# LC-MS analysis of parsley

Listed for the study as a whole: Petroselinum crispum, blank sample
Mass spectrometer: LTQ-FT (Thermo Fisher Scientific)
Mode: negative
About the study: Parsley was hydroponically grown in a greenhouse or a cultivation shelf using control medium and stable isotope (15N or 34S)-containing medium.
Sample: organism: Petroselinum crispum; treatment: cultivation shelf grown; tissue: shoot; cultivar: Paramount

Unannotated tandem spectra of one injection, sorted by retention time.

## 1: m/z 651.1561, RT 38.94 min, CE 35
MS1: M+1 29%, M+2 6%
285.0558[26]
327.1201[7]
447.2161[100]
488.4578[8]
489.2188[47]

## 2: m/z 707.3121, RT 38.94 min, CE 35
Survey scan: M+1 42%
254.8833[15]
324.9291[25]
362.2498[25]
371.4207[12]
377.3530[17]
415.2090[44]
531.4034[80]
559.6550[13]
573.5411[18]
605.4556[38]
620.2554[20]
623.3517[39]
630.7123[26]
643.1515[46]
647.0543[34]
663.2938[16]
671.3456[34]
689.3388[100]

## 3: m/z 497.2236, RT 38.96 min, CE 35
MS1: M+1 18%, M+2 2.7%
156.8651[14]
161.0444[23]
175.0024[29]
193.2197[6]
321.2902[84]
335.1108[5]
347.3411[5]
361.2188[11]
365.2643[79]
379.2380[27]
407.2539[6]
417.3064[13]
425.4171[7]
437.2651[48]
451.3268[73]
461.2674[50]
479.3084[100]
480.5118[17]

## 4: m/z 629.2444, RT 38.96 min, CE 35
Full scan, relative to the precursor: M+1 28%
192.9395[8]
273.1480[66]
277.2094[6]
291.2966[100]
337.2088[26]
431.2123[5]
443.1782[65]
509.2938[4]
585.4009[6]
611.2621[11]

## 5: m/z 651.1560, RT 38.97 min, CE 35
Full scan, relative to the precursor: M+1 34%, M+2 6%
285.0522[29]
327.2247[7]
447.1823[100]
488.3712[8]
489.2217[50]
591.2217[5]
606.3799[5]

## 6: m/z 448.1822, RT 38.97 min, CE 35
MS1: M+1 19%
150.9357[9]
242.8951[5]
255.0933[11]
256.1482[17]
257.1360[5]
269.0640[5]
284.0174[100]
285.0633[100]
286.1331[29]
300.2922[6]
327.1768[16]
328.2253[27]
386.8867[4]
402.2499[4]
429.4052[6]

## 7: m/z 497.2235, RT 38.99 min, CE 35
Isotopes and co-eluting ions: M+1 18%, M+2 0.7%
157.0989[16]
160.9438[13]
174.9741[29]
202.8781[5]
304.1996[6]
311.2028[4]
321.3048[70]
365.2500[61]
366.4525[5]
379.3183[18]
417.3699[34]
437.3035[70]
451.3578[100]
461.3453[36]
479.3322[86]

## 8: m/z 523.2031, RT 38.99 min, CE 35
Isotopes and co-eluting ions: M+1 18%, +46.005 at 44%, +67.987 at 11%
155.0791[14]
199.0311[24]
325.1993[23]
332.9984[17]
341.0636[16]
343.3499[17]
361.1560[38]
391.1996[100]
421.2007[17]
438.2267[15]
445.0651[42]
451.1553[12]
463.2750[37]
474.3807[17]
477.5189[25]
500.6710[27]
504.4906[42]
505.2387[99]

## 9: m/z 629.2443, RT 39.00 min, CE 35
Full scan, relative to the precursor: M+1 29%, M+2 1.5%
192.9470[8]
234.9628[9]
273.2342[47]
276.9474[5]
291.2047[100]
292.1746[23]
335.2946[4]
337.1410[36]
338.1339[5]
355.1619[6]
443.1960[55]
444.1700[13]
611.2991[14]
612.3807[6]

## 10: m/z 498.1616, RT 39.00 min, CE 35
157.0100[11]
160.9151[8]
174.9853[9]
306.1161[100]
321.2762[41]
322.2461[26]
365.2352[22]
366.1617[8]
379.2079[10]
392.3222[6]
417.3932[8]
437.2977[12]
438.2679[10]
451.7096[11]
461.1921[14]
462.2997[8]
479.3759[50]
480.2867[35]

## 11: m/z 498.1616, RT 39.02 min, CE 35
157.0533[12]
161.0680[12]
173.0845[10]
175.0371[20]
272.1600[7]
306.0975[100]
321.2323[51]
322.2599[29]
365.2599[16]
417.3580[7]
435.2234[7]
437.1274[48]
438.2864[23]
451.2635[21]
452.4247[7]
461.2637[14]
479.2435[36]
480.3537[23]

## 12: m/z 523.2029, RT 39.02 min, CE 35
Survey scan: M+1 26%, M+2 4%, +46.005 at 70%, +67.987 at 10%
155.1407[6]
241.1030[10]
265.2849[22]
301.1784[13]
325.0629[7]
343.3190[28]
361.3026[29]
371.3257[7]
389.9145[25]
433.4437[10]
461.4832[14]
463.1863[63]
477.5308[27]
481.5031[6]
486.4881[33]
496.2822[9]
504.6974[48]
505.4774[100]

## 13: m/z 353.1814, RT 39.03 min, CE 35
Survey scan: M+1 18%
112.9105[5]
145.1320[13]
191.1318[24]
211.1150[8]
221.1192[80]
261.0605[5]
266.3082[7]
279.2542[6]
297.0550[11]
307.2187[100]
309.2319[8]
323.1317[6]
325.1212[18]
335.3654[13]
338.2399[5]

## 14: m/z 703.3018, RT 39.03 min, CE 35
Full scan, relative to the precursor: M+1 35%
303.2449[16]
305.0743[21]
306.3564[23]
365.1985[78]
375.4598[15]
395.4548[16]
447.5307[19]
467.4848[38]
513.0818[16]
527.2462[100]
527.8923[18]
557.3509[16]
571.6093[15]
583.5640[22]
588.4032[38]
641.5654[19]
659.3979[44]
685.5919[29]

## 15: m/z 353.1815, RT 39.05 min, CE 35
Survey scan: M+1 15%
191.1747[6]
221.1725[6]
262.9931[5]
307.2074[100]

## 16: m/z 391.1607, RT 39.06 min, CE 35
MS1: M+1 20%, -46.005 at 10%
345.1488[100]
373.2313[4]

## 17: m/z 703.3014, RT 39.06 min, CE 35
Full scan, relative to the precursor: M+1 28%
485.4277[25]
501.2131[31]
509.4544[25]
511.1567[32]
526.3880[81]
527.4437[41]
555.0850[63]
571.1523[37]
581.5601[29]
613.0622[26]
617.4391[37]
623.0934[27]
641.5622[33]
659.2944[100]
666.0983[77]
673.2935[50]
684.7889[59]
685.5723[43]

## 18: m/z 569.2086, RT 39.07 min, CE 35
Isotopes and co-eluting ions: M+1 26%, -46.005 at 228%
365.3943[33]
375.4243[4]
393.3289[12]
407.3591[7]
509.3715[93]
525.3200[42]
527.3807[100]
550.4557[9]
551.4271[42]

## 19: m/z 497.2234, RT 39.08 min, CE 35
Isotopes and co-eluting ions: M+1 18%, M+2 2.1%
157.0202[11]
160.9749[10]
174.9678[17]
306.1619[100]
321.2598[42]
322.1791[19]
417.3192[9]
437.1753[30]
438.2466[20]
461.3416[8]
462.2542[6]
479.3021[43]
480.3273[40]

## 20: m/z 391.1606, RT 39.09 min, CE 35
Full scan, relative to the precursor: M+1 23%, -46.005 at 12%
333.1071[8]
345.1286[100]
373.2467[7]

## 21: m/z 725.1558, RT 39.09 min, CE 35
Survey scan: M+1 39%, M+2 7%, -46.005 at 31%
416.6573[32]
504.4160[28]
519.1766[55]
520.4205[28]
548.7086[52]
549.5522[20]
577.2635[37]
623.2495[30]
645.8524[40]
647.4872[23]
664.5756[53]
675.3384[24]
680.8443[84]
681.5625[59]
687.5297[20]
706.3602[49]
707.4537[100]
715.3805[36]

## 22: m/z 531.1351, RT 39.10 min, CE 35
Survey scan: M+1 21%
232.9217[29]
305.2789[15]
308.3459[43]
321.0850[21]
328.0687[16]
336.9205[25]
355.4158[51]
356.2967[33]
370.2756[38]
400.0261[15]
414.1086[30]
416.7473[61]
445.1614[15]
483.3972[100]
488.5799[44]
495.4397[26]
496.5008[11]
514.1108[23]

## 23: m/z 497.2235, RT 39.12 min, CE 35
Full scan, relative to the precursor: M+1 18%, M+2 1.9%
156.9936[6]
161.0660[8]
175.0721[20]
254.1874[10]
272.1707[10]
288.2379[10]
306.1258[100]
321.2988[42]
322.1611[16]
417.2597[10]
435.2282[5]
437.3389[31]
438.3423[21]
452.2076[9]
461.3644[9]
462.3144[7]
479.2703[44]
480.3419[21]

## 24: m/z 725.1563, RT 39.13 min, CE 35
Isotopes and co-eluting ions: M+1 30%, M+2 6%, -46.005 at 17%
387.2285[10]
519.1613[100]
521.2219[6]
548.2293[10]
549.3854[18]
561.4682[8]
563.2725[17]
578.5117[11]
607.1773[6]
623.0642[16]
631.5118[9]
634.4221[7]
639.4572[9]
646.5019[8]
681.0777[44]
693.4523[29]
706.3057[37]
707.4736[13]

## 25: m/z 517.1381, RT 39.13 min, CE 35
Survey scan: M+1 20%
146.9919[7]
153.1328[6]
167.0980[27]
170.8213[12]
189.1291[51]
193.0598[24]
205.1237[18]
211.1169[100]
223.1132[13]
237.2009[8]
249.1472[62]
266.8933[8]
283.1544[26]
341.2869[22]
417.2833[13]
473.1910[94]
498.1891[5]
499.1992[25]

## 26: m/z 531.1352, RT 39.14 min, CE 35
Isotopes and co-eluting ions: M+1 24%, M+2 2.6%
162.0881[21]
174.9941[18]
188.9515[17]
193.1618[14]
225.0633[26]
253.0959[15]
325.0678[17]
400.2253[64]
416.0942[21]
426.4462[19]
452.9860[20]
470.4854[34]
485.2324[100]
487.2484[31]
488.1182[90]
495.4648[39]
513.3913[36]
514.2796[82]

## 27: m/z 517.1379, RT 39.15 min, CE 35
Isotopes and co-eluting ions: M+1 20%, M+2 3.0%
166.9472[10]
175.0979[11]
193.0367[11]
210.9922[26]
223.1311[7]
249.0518[33]
278.7638[16]
283.0949[17]
341.2891[49]
385.3041[9]
409.1781[7]
423.0053[21]
431.1069[6]
455.1266[30]
473.3723[100]
498.3452[24]
499.3709[46]
502.6000[14]

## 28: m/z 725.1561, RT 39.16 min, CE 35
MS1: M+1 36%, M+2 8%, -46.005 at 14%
449.1938[30]
519.2847[82]
520.2986[95]
562.5983[24]
563.3203[52]
564.1580[40]
623.3068[75]
647.4774[31]
649.2850[44]
665.0647[29]
675.6596[25]
681.4739[100]
682.3954[50]
693.2688[48]
694.2751[43]
707.3417[92]
708.4758[97]
716.6544[23]

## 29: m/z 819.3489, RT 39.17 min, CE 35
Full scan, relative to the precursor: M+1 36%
481.3658[30]
511.2267[19]
639.6715[34]
642.3230[38]
643.2518[48]
656.3881[21]
657.2937[35]
698.3538[41]
731.3541[20]
732.2967[19]
733.3193[39]
752.4971[28]
757.2673[40]
774.3381[19]
775.3469[90]
783.0820[22]
801.3578[100]
804.7772[36]

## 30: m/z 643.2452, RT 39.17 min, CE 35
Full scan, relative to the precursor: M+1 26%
305.1558[100]
315.9886[24]
349.3781[18]
420.0767[14]
447.1887[36]
454.5427[18]
467.4139[79]
481.3175[33]
499.2060[35]
509.3984[21]
529.1868[13]
555.4213[26]
561.1188[15]
580.8865[100]
598.8250[20]
601.1724[17]
621.3913[21]
625.4156[95]
